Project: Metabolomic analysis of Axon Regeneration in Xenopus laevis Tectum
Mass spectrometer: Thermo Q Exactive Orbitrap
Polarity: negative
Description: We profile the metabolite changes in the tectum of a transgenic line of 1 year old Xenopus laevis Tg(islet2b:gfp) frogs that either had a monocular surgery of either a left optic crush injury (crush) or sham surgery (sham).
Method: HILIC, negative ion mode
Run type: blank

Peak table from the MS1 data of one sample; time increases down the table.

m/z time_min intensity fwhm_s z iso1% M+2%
150.9407 6.55 2.6e3 13 - - -
308.9164 6.55 2.3e3 13 - - -
179.9021 6.55 2.3e3 16 - - -
119.9459 6.55 2.2e3 12 - - -
150.8857 6.55 2.1e3 13 - - -
325.9068 6.55 2.0e3 11 - - -
218.9632 6.55 2.0e3 11 - - -
136.9088 6.55 1.7e3 14 - - -
128.8770 6.55 1.7e3 14 - - -
174.8642 6.55 1.7e3 13 - - -
432.8656 6.55 1.6e3 11 - - -
288.8588 6.55 1.5e3 11 - - -
184.8859 6.55 1.5e3 20 - - -
220.8709 6.55 1.5e3 13 - - -
152.8828 6.55 1.4e3 13 - - -
366.8750 6.55 1.4e3 14 - - -
136.8610 6.55 1.4e3 16 - - -
218.8738 6.55 1.3e3 13 - - -
286.8618 6.55 1.3e3 19 - - -
340.9192 6.55 1.3e3 23 - - -
145.9408 6.55 1.2e3 9 - - -
520.9107 6.55 1.2e3 11 - - -
260.9165 6.55 1.2e3 42 - - -
256.0496 6.55 1.2e3 33 - - -
244.0958 6.55 1.2e3 9 - - -
140.9118 6.55 1.1e3 17 - - -
203.9468 6.55 1.1e3 16 - - -
374.8336 6.55 1.1e3 22 - - -
231.9316 6.55 1.0e3 14 - - -
168.8748 6.55 9.9e2 19 - - -
434.8627 6.55 9.7e2 14 - - -
164.9468 6.55 9.3e2 27 - - -
354.8493 6.55 9.1e2 9 - - -
182.0219 6.55 8.7e2 11 - - -
789.4984 6.55 8.7e2 17 - - -
462.8787 6.55 8.6e2 11 - - -
320.9351 6.55 8.6e2 11 - - -
87.7244 6.55 8.5e2 66 - - -
249.8873 6.55 8.5e2 14 - - -
388.9227 6.55 8.5e2 14 - - -
205.8393 6.55 8.4e2 22 - - -
148.0065 6.55 7.8e2 20 - - -
181.8993 6.55 7.8e2 27 - - -
356.8464 6.55 7.6e2 23 - - -
424.8340 6.55 7.5e2 13 - - -
232.8969 6.55 6.4e2 17 - - -
135.9700 6.55 6.0e2 17 - - -
186.9176 6.55 6.0e2 19 - - -
194.9238 6.55 5.9e2 16 - - -
376.8306 6.55 5.7e2 16 - - -
422.8368 6.55 5.4e2 13 - - -
236.0959 6.55 5.3e2 14 - - -
444.8915 6.55 5.0e2 19 - - -
305.8491 6.55 5.0e2 9 - - -
222.8680 6.55 4.6e2 9 - - -
190.9279 6.57 1.5e4 9 - - -
170.9435 6.57 1.5e4 9 - - -
170.8701 6.57 1.5e4 9 - - -
238.9316 6.57 1.4e4 9 - - -
208.0643 6.57 1.4e4 9 - - -
102.9556 6.57 1.2e4 9 - - -
172.8672 6.57 9.7e3 16 - - -
306.9194 6.57 6.4e3 9 - - -
228.9027 6.57 5.9e3 16 - - -
258.9160 6.57 5.7e3 11 - - -
384.9358 6.57 5.5e3 9 - - -
172.9406 6.57 4.8e3 14 - - -
158.8459 6.57 4.7e3 16 - - -
174.9554 6.57 3.8e3 14 - - -
230.8998 6.57 3.7e3 14 - - -
240.9287 6.57 3.7e3 9 - - -
374.9068 6.57 3.6e3 14 - - -
296.8905 6.57 3.6e3 16 - - -
129.9747 6.57 3.6e3 6 - - -
326.9036 6.57 3.5e3 9 - - -
264.9347 6.57 3.5e3 9 - - -
204.9437 6.57 3.4e3 16 - - -
82.9528 6.57 3.3e3 5 - - -
196.9465 6.57 3.1e3 6 - - -
330.9639 6.57 2.8e3 13 - - -
257.9191 6.57 2.6e3 14 - - -
114.9887 6.57 2.5e3 11 - - -
298.8876 6.57 2.1e3 8 - - -
247.8903 6.57 2.1e3 16 - - -
169.8732 6.57 1.9e3 11 - - -
364.8779 6.57 1.6e3 17 - - -
171.8703 6.57 1.5e3 14 - - -
192.9284 6.57 1.3e3 14 - - -
210.9313 6.57 1.2e3 17 - - -
376.9039 6.57 1.1e3 13 - - -
140.9851 6.57 1.1e3 12 - - -
186.1031 6.57 1.0e3 11 - - -
322.8934 6.57 1.0e3 11 - - -
200.1189 6.57 8.8e2 19 - - -
164.9265 6.57 8.1e2 16 - - -
383.8655 6.57 6.9e2 30 - - -
184.9593 6.57 5.4e2 30 - - -
316.9481 6.60 1.3e4 9 - - -
132.8668 6.60 1.3e4 6 - - -
128.9585 6.60 8.3e3 9 - - -
210.0614 6.60 4.6e3 9 - - -
262.9764 6.60 2.8e3 8 - - -
332.9222 6.60 2.1e3 9 - - -
398.9513 6.60 1.7e3 13 - - -
384.8623 6.60 1.4e3 16 - - -
112.9823 6.60 1.2e3 27 - - -
118.9297 6.60 1.1e3 14 - - -
408.9067 6.60 1.1e3 11 - - -
400.9096 6.60 1.0e3 11 - - -
315.8779 6.60 9.7e2 11 - - -
306.8461 6.60 8.1e2 19 - - -
130.9565 6.60 7.8e2 11 - - -
87.7184 6.60 7.6e2 22 - - -
534.9260 6.60 6.9e2 20 - - -
121.9429 6.60 6.6e2 11 - - -
390.8808 6.60 5.8e2 9 - - -
330.8906 6.60 5.1e2 13 - - -
452.8500 6.60 4.4e2 14 - - -
232.9349 6.60 4.3e2 17 - - -
189.8575 6.60 3.6e2 11 - - -
248.8871 6.62 3.4e3 11 - - -
214.1347 6.62 7.3e2 27 - - -
87.7213 6.62 6.9e2 17 - - -
328.9041 6.62 6.3e2 14 - - -
91.8757 6.62 4.8e2 19 - - -
249.9419 6.65 7.9e2 20 - - -
87.7235 6.71 5.3e2 33 - - -
82.9707 6.73 9.7e3 6 - - -
84.9499 6.73 1.7e3 16 - - -
211.0648 6.73 5.6e2 26 - - -
104.9527 6.76 5.9e3 6 - - -
180.8990 6.78 4.9e3 8 - - -
134.8651 6.78 3.6e3 6 - - -
254.9058 6.78 1.0e3 28 - - -
376.9039 6.78 1.0e3 9 - - -
318.8717 6.78 7.6e2 26 - - -
158.9777 6.81 3.6e2 14 - - -
82.9707 6.88 1.3e4 6 - - -
104.9527 6.88 7.4e3 6 - - -
92.9268 6.88 5.1e3 6 - - -
94.9239 6.88 3.7e3 8 - - -
344.9794 6.97 6.5e2 19 - - -
91.8758 6.97 5.1e2 26 - - -
190.9279 7.02 2.3e4 8 - - -
132.8668 7.02 2.2e4 5 - - -
172.8672 7.02 1.5e4 8 - - -
170.9435 7.02 1.5e4 9 - - -
134.8639 7.02 1.3e4 6 - - -
238.9316 7.02 1.1e4 9 - - -
316.9481 7.02 1.1e4 8 - - -
180.8990 7.02 1.0e4 8 - - -
258.9161 7.02 8.7e3 14 - - -
158.8459 7.02 8.4e3 11 - - -
189.9310 7.02 8.2e3 8 - - -
128.9585 7.02 6.7e3 8 - - -
136.8621 7.02 5.6e3 9 - - -
326.9036 7.02 5.3e3 13 - - -
248.8871 7.02 5.3e3 9 - - -
384.9358 7.02 5.2e3 8 - - -
127.0002 7.02 5.2e3 9 - - -
146.9377 7.02 5.0e3 11 - - -
174.9554 7.02 4.8e3 9 - - -
228.9027 7.02 4.7e3 9 - - -
182.8961 7.02 4.3e3 9 - - -
264.9347 7.02 4.2e3 6 - - -
172.9406 7.02 3.9e3 11 - - -
240.9287 7.02 3.9e3 14 - - -
204.9437 7.02 3.9e3 16 - - -
196.9465 7.02 3.2e3 8 - - -
169.8732 7.02 2.8e3 9 - - -
162.9117 7.02 2.8e3 9 - - -
194.9882 7.02 2.6e3 6 - - -
242.9435 7.02 2.4e3 20 - - -
247.8902 7.02 2.4e3 22 - - -
119.9459 7.02 2.4e3 8 - - -
184.8859 7.02 2.2e3 9 - - -
136.8609 7.02 2.0e3 14 - - -
192.9283 7.02 1.9e3 13 - - -
194.9148 7.02 1.8e3 11 - - -
188.9326 7.02 1.6e3 16 - - -
340.9192 7.02 1.4e3 13 - - -
306.8460 7.02 1.2e3 16 - - -
235.9260 7.02 1.2e3 19 - - -
138.8592 7.02 1.1e3 9 - - -
328.9043 7.02 9.4e2 22 - - -
240.8553 7.02 7.6e2 14 - - -
239.8585 7.02 7.1e2 11 - - -
119.0339 7.02 6.6e2 28 - - -
134.8637 7.04 5.1e3 6 - - -
306.9194 7.04 4.2e3 8 - - -
173.0907 7.04 3.6e3 8 - - -
374.9069 7.04 2.4e3 16 - - -
230.8998 7.04 2.0e3 11 - - -
87.7272 7.04 7.1e2 48 - - -
132.8669 7.07 9.5e3 6 - - -
87.7286 7.07 6.7e2 54 - - -
92.0066 7.07 4.3e2 6 - - -
80.9736 7.09 1.9e4 9 - - -
87.7251 7.12 6.9e2 31 - - -
87.7260 7.12 6.1e2 24 - - -
